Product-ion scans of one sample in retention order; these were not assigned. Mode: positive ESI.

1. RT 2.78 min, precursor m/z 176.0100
**Strong (above 40% of base peak)** 86.0039, 95.0098
**Medium (10-40%)** 95.9998, 104.0159, 116.0049, 118.0017, 125.0126, 146.0168
**Weak (below 10%)** 79.0241, 86.0328, 86.9685, 86.9921, 97.0035, 105.0053, 107.0007, 129.0079

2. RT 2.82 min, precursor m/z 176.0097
**Strong (above 40% of base peak)** 95.0103, 104.0154
**Medium (10-40%)** 77.9890, 86.0059, 116.0058, 125.0130, 146.0079
**Weak (below 10%)** 76.9998, 95.9975, 109.9878, 118.9941

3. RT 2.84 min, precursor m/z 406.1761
**Strong (above 40% of base peak)** 84.0449, 120.0576, 130.0501
**Medium (10-40%)** 84.0816, 232.1124, 357.1009
**Weak (below 10%)** 83.0433, 85.0483, 85.0651, 95.0502, 102.0545, 120.0185, 122.0535, 131.0529, 147.0771, 149.0976, 150.0875, 154.0719, 196.1346, 197.1459, 224.1231, 234.2167, 251.1238, 265.0685, 266.0814, 275.0547, 369.9305, 406.1756

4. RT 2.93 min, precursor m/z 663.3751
**Strong (above 40% of base peak)** 147.0447
**Medium (10-40%)** 113.0229, 113.0964, 119.0519, 123.0808, 148.0496, 189.1322, 231.0661, 465.3024, 483.3069
**Weak (below 10%)** 131.0872, 137.0999, 145.0552, 146.0556, 157.0628, 167.1050, 209.1373, 265.1968, 283.2132, 299.2136, 423.2903, 431.1027, 447.2866, 448.2910, 481.1422, 482.1455, 484.3243, 663.3732

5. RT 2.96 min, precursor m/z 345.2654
**Strong (above 40% of base peak)** 81.0705, 93.0704, 121.1014, 277.2167
**Medium (10-40%)** 79.0537, 91.0573, 95.0512, 105.0455, 105.0707, 117.0734, 119.0837, 121.0635, 131.0859, 133.1020, 135.0773, 135.1187, 137.1002, 143.0909, 145.1041, 147.1252, 149.0996, 171.1202, 185.1357, 195.1373, 241.1959, 259.2070, 278.2260, 309.2450

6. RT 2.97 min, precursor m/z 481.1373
**Strong (above 40% of base peak)** 119.0493, 147.0439
**Medium (10-40%)** 131.0364, 141.0124, 148.0468, 291.0934
**Weak (below 10%)** 95.0123, 112.0417, 117.0711, 131.0129, 148.0849, 153.0093, 159.0238, 164.0456, 173.0588, 232.0758, 274.0764, 299.9748, 306.0168, 323.0420, 327.9729, 341.0021, 370.8689, 384.9480, 385.1060, 387.1760, 422.2062, 431.1121

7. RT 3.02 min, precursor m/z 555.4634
**Strong (above 40% of base peak)** 121.1022, 483.4239, 484.4271
**Medium (10-40%)** 81.0708, 93.0713, 95.0873, 107.0850, 109.1017, 119.0858, 123.1162, 133.0996, 135.1164, 147.1182, 149.1308, 159.1164, 175.1480, 189.1650, 203.1815, 289.2531, 465.4114, 466.4118
**Weak (below 10%)** 110.1059, 127.1103, 145.0983, 153.1283, 161.1323, 177.1663, 271.2352

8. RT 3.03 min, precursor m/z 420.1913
**Strong (above 40% of base peak)** 84.0449, 120.0580, 144.0656, 232.1126
**Medium (10-40%)** 84.0819, 92.0293, 122.0552, 150.0937, 161.0930, 196.1356, 224.1312
**Weak (below 10%)** 85.0636, 95.0353, 98.0578, 116.0727, 121.0653, 122.0954, 144.0423, 145.0687, 150.1385, 201.1621, 233.1163, 238.0475, 238.1061, 255.1279, 260.1078, 277.1283, 402.1767

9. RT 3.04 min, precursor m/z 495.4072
**Strong (above 40% of base peak)** 91.0568, 93.0718, 95.0854, 107.0870, 109.1007, 121.1010, 135.1185, 147.1177, 161.1336, 423.3656, 424.3638, 441.3712, 442.3793
**Medium (10-40%)** 96.0872, 105.0714, 119.0872, 133.1029, 139.1124, 149.1319, 162.1410, 163.1470, 172.1218, 173.1295, 187.1448, 189.1660, 201.1643, 405.3490, 459.3911

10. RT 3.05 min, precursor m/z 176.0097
**Strong (above 40% of base peak)** 95.0087
**Medium (10-40%)** 104.0144, 116.0066, 125.0104, 146.0076
**Weak (below 10%)** 76.9942, 77.9852, 86.0051, 87.9902, 93.0068, 103.9891, 105.0034, 106.9985, 117.9975, 134.0684, 134.9774, 137.0029, 146.0751

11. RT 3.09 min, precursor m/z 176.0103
**Strong (above 40% of base peak)** 95.0089
**Medium (10-40%)** 77.9848, 86.0026, 95.9998, 97.0034, 104.0160, 116.0057, 120.0037, 125.0106
**Weak (below 10%)** 79.0227, 86.9862, 94.9655, 99.9873, 106.9985, 107.9924, 115.9881, 146.0058, 148.0070

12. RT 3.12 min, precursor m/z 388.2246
**Strong (above 40% of base peak)** 100.1117, 142.1221
**Medium (10-40%)** 170.1199
**Weak (below 10%)** 74.9310, 75.0637, 99.8609, 123.0995, 137.9219, 143.0776, 143.1147, 169.0514, 170.9572, 172.9580, 179.1068, 188.9707, 190.9542, 202.0834, 206.9712, 208.9708, 231.9604, 249.9702

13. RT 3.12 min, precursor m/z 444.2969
**Strong (above 40% of base peak)** 105.0708, 119.0844, 133.1028, 145.1015, 159.1170, 229.1969
**Medium (10-40%)** 80.0582, 81.0693, 85.0641, 91.0390, 91.0562, 93.0704, 94.0680, 97.0648, 106.0764, 121.0978, 123.1152, 135.1178, 147.1157, 148.1235, 149.1269, 161.1321, 173.1317, 289.2132, 325.0814
**Weak (below 10%)** 202.9897, 247.2027, 349.1252

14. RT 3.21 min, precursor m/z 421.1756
**Strong (above 40% of base peak)** 120.0568
**Medium (10-40%)** 84.0440, 84.0723, 130.0499, 140.0658, 162.0809
**Weak (below 10%)** 79.0145, 86.1179, 116.0754, 122.0413, 144.0701, 147.1186, 154.0949, 224.1274, 232.1098, 275.1915, 307.1529, 348.0849

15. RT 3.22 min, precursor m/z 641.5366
**Strong (above 40% of base peak)** 93.0705, 95.0856, 107.0852, 109.1027, 121.1021, 149.1331, 161.1348, 451.3947, 469.4065, 533.4687
**Medium (10-40%)** 81.0695, 97.1024, 119.0865, 123.1155, 133.0999, 135.1196, 145.1021, 159.1191, 163.1462, 173.1355, 187.1465, 189.1659, 193.1627, 201.1640, 203.1805, 217.1949, 257.2369, 275.2350

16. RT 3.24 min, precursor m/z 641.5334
**Strong (above 40% of base peak)** 95.0872, 105.0690, 107.0862, 109.1012, 121.1016, 123.1169, 135.1169, 149.1330, 163.1487, 533.4711, 551.4925
**Medium (10-40%)** 81.0718, 93.0700, 133.1022, 147.1152, 150.1385, 159.1154, 161.1324, 177.1637, 189.1629, 203.1817, 229.1969, 289.2510, 311.2746, 397.3490, 451.3981, 469.4084, 534.4741

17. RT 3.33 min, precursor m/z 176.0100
**Strong (above 40% of base peak)** 95.0086, 104.0130
**Medium (10-40%)** 85.9992, 99.0068, 99.9884, 116.0071, 125.0112
**Weak (below 10%)** 96.0029, 97.9959

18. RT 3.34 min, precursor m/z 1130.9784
**Strong (above 40% of base peak)** 467.4253, 503.4492
**Medium (10-40%)** 81.0682, 121.1022, 123.1147, 135.1171, 137.1338, 147.1193, 149.1320, 150.1376, 163.1482, 175.1527, 177.1656, 189.1644, 191.1778, 231.2132, 247.2078, 273.2542, 329.2845, 468.4329, 485.4368, 486.4400, 521.4630, 539.4722, 540.4750, 577.4446
**Weak (below 10%)** 109.1008, 929.0374

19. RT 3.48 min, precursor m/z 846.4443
**Strong (above 40% of base peak)** 107.0849, 119.0846, 135.0792, 415.2102
**Medium (10-40%)** 84.0872, 91.0539, 281.1342, 409.1222, 411.6768, 416.2205, 432.2418
**Weak (below 10%)** 95.0474, 154.9842, 295.1224, 318.9549, 333.1726, 368.1148, 379.6730, 397.2029, 415.1492, 608.3112, 629.2477, 632.3478, 659.3452, 726.9797, 770.6051, 807.9851, 809.5806

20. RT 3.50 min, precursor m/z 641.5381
**Strong (above 40% of base peak)** 121.0995, 135.1172, 551.4823
**Medium (10-40%)** 81.0697, 93.0694, 95.0856, 107.0867, 109.0982, 113.0957, 119.0856, 127.1111, 133.1015, 145.0990, 147.1166, 149.1327, 153.1281, 159.1162, 161.1320, 163.1479, 175.1494, 189.1647, 203.1770, 207.1669, 217.1926, 229.1942, 343.3004, 533.4695, 552.4892

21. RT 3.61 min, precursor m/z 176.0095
**Strong (above 40% of base peak)** 95.0095
**Medium (10-40%)** 85.9859, 86.9953, 96.0009, 104.0164, 107.0039, 116.0048
**Weak (below 10%)** 77.9877, 85.8929, 86.9680, 116.9936, 125.0124, 136.9989

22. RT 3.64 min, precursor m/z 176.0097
**Strong (above 40% of base peak)** 95.0104, 104.0151
**Medium (10-40%)** 86.0053, 96.0076, 107.0019, 116.0064
**Weak (below 10%)** 76.9995, 94.8906, 94.9428, 107.9950, 125.0113, 146.0069

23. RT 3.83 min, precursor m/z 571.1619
**Strong (above 40% of base peak)** 571.1654
**Medium (10-40%)** 524.1118, 538.1280, 539.1354
**Weak (below 10%)** 235.0571, 257.0824, 286.0854, 287.0946, 299.0929, 300.0987, 436.0900, 465.0965, 466.1080, 467.1094, 481.1066, 494.0905, 495.1110, 496.1136, 497.1203, 508.1206, 509.1238, 510.1032, 511.1428, 523.1017, 525.1199, 526.1208, 540.1360, 556.1414

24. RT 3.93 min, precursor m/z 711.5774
**Strong (above 40% of base peak)** 107.0864, 121.1012, 123.1180, 587.5202
**Medium (10-40%)** 79.0555, 81.0731, 93.0704, 95.0857, 105.0671, 119.0863, 135.1167, 147.1152, 149.1325, 159.1187, 161.1319, 163.1489, 175.1468, 177.1626, 179.1464, 189.1684, 203.1753, 215.1829, 227.1836, 229.1998, 257.2343, 569.5072, 588.5273, 605.5375

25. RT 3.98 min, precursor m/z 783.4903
**Strong (above 40% of base peak)** 149.1326, 159.1196, 177.1281, 311.1883
**Medium (10-40%)** 93.0685, 107.0853, 113.0599, 119.0851, 121.1025, 123.1155, 127.0394, 135.0825, 135.1173, 149.0975, 160.1226, 178.1320, 205.0740, 235.2440, 409.2608, 473.2484
**Weak (below 10%)** 95.0868, 105.0678, 109.0279, 161.1001, 175.1160, 312.1902, 329.1967, 561.4084

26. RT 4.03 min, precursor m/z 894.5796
**Strong (above 40% of base peak)** 97.0649, 109.1003, 121.1015, 127.0398, 133.1029, 145.0500, 147.1168, 149.1349, 155.1085, 159.1195, 161.1345, 187.0589, 187.1483, 189.1630, 205.0718, 217.1625, 339.1834
**Medium (10-40%)** 107.0862, 149.0961, 173.1324, 177.1266, 199.1466, 235.1661, 357.1884, 449.2955, 601.4501, 602.4608, 619.4584

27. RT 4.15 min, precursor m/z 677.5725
**Strong (above 40% of base peak)** 95.0857, 107.0857, 109.1013, 121.1014, 149.1348, 587.5247
**Medium (10-40%)** 81.0710, 93.0704, 105.0709, 119.0869, 123.1169, 133.1029, 135.1181, 145.1024, 147.1155, 159.1177, 161.1314, 163.1494, 175.1481, 187.1483, 189.1661, 203.1785, 217.1965, 489.4464, 569.5110, 588.5278, 605.5302
**Weak (below 10%)** 177.1643

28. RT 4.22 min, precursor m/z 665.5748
**Strong (above 40% of base peak)** 81.0695, 95.0839, 107.0840, 109.1012, 119.0876, 123.1194, 135.1170, 153.1280, 161.1364, 163.1505, 189.1642, 203.1799, 575.5182, 593.5310
**Medium (10-40%)** 93.0667, 121.1039, 133.1010, 147.1196, 149.1338, 191.1817, 205.1973, 217.1933, 245.2307, 249.2218, 293.2133, 303.2666, 493.4584, 576.5342

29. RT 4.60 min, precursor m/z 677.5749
**Strong (above 40% of base peak)** 587.5189
**Medium (10-40%)** 81.0684, 93.0683, 95.0856, 105.0690, 107.0846, 109.1008, 121.1019, 133.1017, 135.1186, 147.1178, 149.1331, 159.1177, 161.1319, 163.1511, 175.1497, 179.1439, 203.1802, 569.5060, 588.5252, 605.5319
**Weak (below 10%)** 119.0799, 123.1177, 189.1618, 217.1934, 233.1884, 570.5055, 606.5424

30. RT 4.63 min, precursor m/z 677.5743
**Strong (above 40% of base peak)** 81.0712, 95.0858, 107.0861, 121.1017, 147.1166, 149.1343, 161.1333, 163.1482, 587.5224, 588.5210
**Medium (10-40%)** 93.0724, 109.1033, 119.0858, 123.1174, 133.1013, 135.1168, 137.1339, 159.1175, 173.1310, 175.1492, 185.1328, 189.1653, 203.1797, 215.1835, 217.1927, 569.5089, 570.5162, 605.5334

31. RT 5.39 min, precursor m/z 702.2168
**Strong (above 40% of base peak)** 225.0446, 299.0612, 355.0735, 371.1024
**Medium (10-40%)** 91.0559, 164.0950, 167.0553, 223.0638, 226.0426, 281.0505, 283.0329, 285.0103, 297.0861, 300.0635, 359.0292, 373.0922, 429.0956, 445.1223
**Weak (below 10%)** 301.0627, 303.0206, 341.0195, 356.0658, 357.0714, 360.0300, 372.1018, 430.0884, 431.0964, 447.1118

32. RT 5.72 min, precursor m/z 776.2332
**Strong (above 40% of base peak)** 91.0583, 223.0640, 225.0457, 285.0089, 299.0638, 355.0707, 359.0284, 371.1012
**Medium (10-40%)** 149.0437, 167.0565, 226.0458, 281.0529, 286.0105, 297.0805, 300.0626, 356.0729, 357.0655, 360.0267, 372.1058, 429.0913, 445.1239, 446.1247
**Weak (below 10%)** 227.0236, 266.9981, 283.0343, 299.0287, 301.0644, 373.0967

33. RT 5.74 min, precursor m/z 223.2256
**Strong (above 40% of base peak)** 149.1327, 150.1365, 206.1991
**Medium (10-40%)** 79.0570, 91.0565, 93.0694, 94.0754, 105.0715, 107.0851, 108.0901, 159.9356
**Weak (below 10%)** 95.0853, 96.0516, 110.0637, 119.0880, 121.0990, 123.1073, 139.0469, 162.1327, 206.1688

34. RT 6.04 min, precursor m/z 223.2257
**Strong (above 40% of base peak)** 149.1342, 150.1368
**Medium (10-40%)** 82.0732, 84.0914, 91.0548, 94.0727, 107.0839, 108.0899, 109.1031, 124.1212, 136.1234, 163.1481, 206.1983
**Weak (below 10%)** 81.0685, 93.0663, 93.9556, 95.0801, 96.0544, 96.0885, 106.0464, 106.0738, 119.0625, 121.0971, 122.1024, 123.1180, 133.0760, 138.1317, 149.9671

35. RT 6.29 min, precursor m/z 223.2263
**Strong (above 40% of base peak)** 108.0898, 150.1350
**Medium (10-40%)** 92.0590, 93.0720, 96.0883, 105.0449, 106.0489, 106.0817, 107.0879, 121.0995, 122.1035, 124.1182, 149.1360, 206.2013
**Weak (below 10%)** 79.0554, 81.0684, 94.0666, 95.0904, 105.0718, 109.0607, 110.1036, 120.0585, 120.0933, 135.1138, 136.1185, 151.1411, 154.9465, 163.1496

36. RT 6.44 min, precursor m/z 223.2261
**Strong (above 40% of base peak)** 150.1373, 206.1984
**Medium (10-40%)** 91.0550, 93.0685, 95.0859, 105.0371, 121.0997, 123.1114, 124.1197, 136.1231, 149.1324
**Weak (below 10%)** 79.0542, 80.0585, 81.0716, 83.0689, 92.0567, 93.0297, 104.0585, 106.0710, 107.0742, 108.0889, 109.0928, 132.9627, 135.1167, 151.1408, 153.0195, 154.9449, 163.1729

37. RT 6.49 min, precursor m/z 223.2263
**Strong (above 40% of base peak)** 149.1340, 150.1367, 206.1978
**Medium (10-40%)** 77.0387, 82.0731, 93.0671, 94.0751, 105.0470, 108.0897, 121.1053, 122.1074, 135.1161
**Weak (below 10%)** 80.0521, 81.0663, 83.0853, 91.0561, 95.0848, 96.0553, 105.0705, 107.0876, 109.1016, 110.0684, 110.1029, 119.0608, 124.1228, 150.1037, 163.1500, 223.2285

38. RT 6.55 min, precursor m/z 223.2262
**Strong (above 40% of base peak)** 108.0910, 149.1329, 150.1376, 206.2040
**Medium (10-40%)** 79.0546, 91.0552, 92.0584, 93.0725, 94.0713, 105.0684, 106.0733, 107.0870, 109.0941, 136.1209, 163.1450
**Weak (below 10%)** 77.0375, 95.0819, 106.0407, 119.0643, 121.0942, 122.1042, 126.9524, 132.9217, 135.1154, 137.1347, 145.9165, 155.9701, 176.1450

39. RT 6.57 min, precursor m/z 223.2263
**Strong (above 40% of base peak)** 107.0852, 108.0882, 149.1346, 150.1364
**Medium (10-40%)** 79.0560, 80.0568, 81.0709, 92.0579, 93.0678, 94.0741, 106.0524, 109.0986, 121.1010, 123.1097, 206.1983
**Weak (below 10%)** 108.0682, 109.9290, 110.0209, 110.0671, 119.0625, 129.0716, 135.1136, 136.1221, 151.9012, 164.1476

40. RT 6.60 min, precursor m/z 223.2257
**Strong (above 40% of base peak)** 106.0728, 150.1358, 206.1997
**Medium (10-40%)** 91.0537, 93.0754, 94.0719, 95.0476, 106.0498, 107.0870, 108.0897, 120.0893, 136.1196, 149.1326
**Weak (below 10%)** 77.0390, 78.0405, 80.0661, 84.0860, 96.0522, 96.0903, 105.0443, 105.0703, 109.0843, 110.1053, 111.1166, 120.0623, 122.1048, 124.1188, 206.1639

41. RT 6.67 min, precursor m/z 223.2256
**Strong (above 40% of base peak)** 108.0889, 149.1320, 150.1347
**Medium (10-40%)** 79.0546, 80.0570, 84.0878, 91.0532, 92.0590, 94.0725, 106.0733, 107.0596, 107.0818, 110.1046, 121.1016, 122.1059, 136.1151, 206.2003
**Weak (below 10%)** 81.0700, 93.0698, 95.0494, 95.0875, 96.0493, 120.0625, 123.1130, 124.1229, 126.9647, 150.0915, 163.1509

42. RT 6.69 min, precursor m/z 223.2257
**Strong (above 40% of base peak)** 93.0714, 94.0736, 107.0855, 108.0886, 149.1333, 150.1367, 206.2006
**Medium (10-40%)** 77.0380, 80.0522, 80.0678, 92.0585, 105.0212, 105.0471, 105.0658, 106.0752, 120.0888, 121.0962, 122.1009, 124.1118, 135.1211, 165.0517, 223.2265
**Weak (below 10%)** 91.0530, 96.9354, 110.1036, 119.0613, 205.1966

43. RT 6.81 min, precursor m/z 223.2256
**Strong (above 40% of base peak)** 81.0699, 149.1336, 150.1382, 206.2012
**Medium (10-40%)** 82.0711, 91.0561, 92.0575, 93.0549, 94.0733, 95.0879, 96.0700, 105.0705, 107.0868, 108.0877, 110.1038, 121.1077, 124.1186, 136.1207
**Weak (below 10%)** 79.0565, 80.0575, 93.0723, 98.0991, 105.0443, 106.0720, 119.0604, 120.0922, 122.0906, 135.1111

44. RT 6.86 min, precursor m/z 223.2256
**Strong (above 40% of base peak)** 149.1325, 150.1366
**Medium (10-40%)** 91.0555, 92.0604, 93.0687, 94.0712, 95.0743, 105.0704, 106.0500, 106.0695, 107.0859, 108.0927, 110.1087, 121.0647, 122.1054, 146.9385, 206.2003
**Weak (below 10%)** 78.0414, 80.0586, 96.0817, 113.9621, 122.0115, 124.1131, 134.9656

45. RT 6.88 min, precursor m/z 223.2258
**Strong (above 40% of base peak)** 150.1364
**Medium (10-40%)** 91.0563, 93.0672, 95.0489, 95.0873, 96.0511, 108.0894, 136.1224, 149.1317, 206.1956
**Weak (below 10%)** 79.0570, 80.0593, 92.0629, 94.0731, 105.0717, 110.1063, 119.0592, 121.1049, 122.1068, 123.1166, 135.1174, 205.1980, 223.2274

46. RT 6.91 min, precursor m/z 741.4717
**Strong (above 40% of base peak)** 495.2686, 607.3920, 663.4549
**Medium (10-40%)** 327.0767, 383.1422, 384.1393, 439.2031, 496.2710, 551.3294, 608.3953, 664.4587
**Weak (below 10%)** 251.0475, 307.1109, 383.0964, 440.2012, 495.1799, 497.2739, 552.3370, 609.3977, 665.4557

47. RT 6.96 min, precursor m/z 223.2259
**Strong (above 40% of base peak)** 150.1376
**Medium (10-40%)** 93.0691, 94.0728, 95.0473, 95.0833, 107.0825, 108.0880, 109.0613, 124.1182, 149.1342
**Weak (below 10%)** 79.0541, 82.0732, 96.0497, 105.0481, 105.0677, 106.0473, 106.0759, 110.0707, 119.0565, 121.0974, 122.1040, 123.1095, 133.0732, 134.0893, 151.1429, 164.1552, 206.2019

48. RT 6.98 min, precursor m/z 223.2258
**Strong (above 40% of base peak)** 94.0741, 149.1349, 150.1371, 206.2020
**Medium (10-40%)** 79.0528, 91.0548, 92.0598, 93.0700, 95.0542, 105.0437, 105.0669, 107.0875, 108.0899, 109.1051, 119.0592, 121.0998, 122.1047, 124.1236, 178.1681, 205.1912
**Weak (below 10%)** 79.0193, 106.0719, 110.1079, 135.1180

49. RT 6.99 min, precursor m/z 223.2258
**Strong (above 40% of base peak)** 150.1363
**Medium (10-40%)** 93.0698, 105.0689, 107.0878, 108.0896, 122.1028, 149.1332
**Weak (below 10%)** 77.9502, 80.0586, 81.0721, 82.0716, 84.0897, 94.0722, 96.0759, 104.0605, 105.0447, 106.0741, 108.0723, 120.0872, 121.0994, 135.1165, 136.1195, 147.1217, 151.1396, 156.0815, 165.1539, 206.1957, 223.2260

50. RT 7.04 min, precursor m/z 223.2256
**Strong (above 40% of base peak)** 107.0853, 149.1320, 150.1367
**Medium (10-40%)** 91.0520, 93.0712, 94.0718, 106.0745, 108.0899, 120.0707, 121.1018, 122.1079, 124.1244, 148.1196, 206.2021
**Weak (below 10%)** 79.0542, 80.0586, 95.0496, 103.0497, 164.1512, 182.9511, 200.9740

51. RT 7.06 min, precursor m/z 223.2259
**Strong (above 40% of base peak)** 149.1347, 150.1369
**Medium (10-40%)** 81.0706, 92.0566, 93.0715, 94.0763, 96.0531, 105.0720, 107.0887, 108.0895, 110.1012, 121.1002, 122.1059, 135.1177, 206.1977
**Weak (below 10%)** 79.0556, 80.0580, 82.0763, 95.0497, 95.0820, 105.0444, 106.0323, 119.0835, 120.0528, 120.0951, 123.1164, 136.1191, 223.2278

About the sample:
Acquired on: Maxis II HD Bruker q-TOF
Preparation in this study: Pooled pure compounds per plate column, analysed by LC-ESI-MS/MS on a Maxis II HD Bruker q-TOF in positive mode with one LC method.
Study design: A spectral library of natural product standards from the NIH NGC collection, analysed by untargeted LC-MS/MS in positive ionization mode. Each run is a pooled well of pure compounds from a 96-well plate, so there are no experimental groups to compare.
Material: 3-chloro-2-hydroxy-6-(4-hydroxy-2-methoxy-6-methoxycarbonylphenoxy)-4-methylbenzoic acid
Run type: standard
Data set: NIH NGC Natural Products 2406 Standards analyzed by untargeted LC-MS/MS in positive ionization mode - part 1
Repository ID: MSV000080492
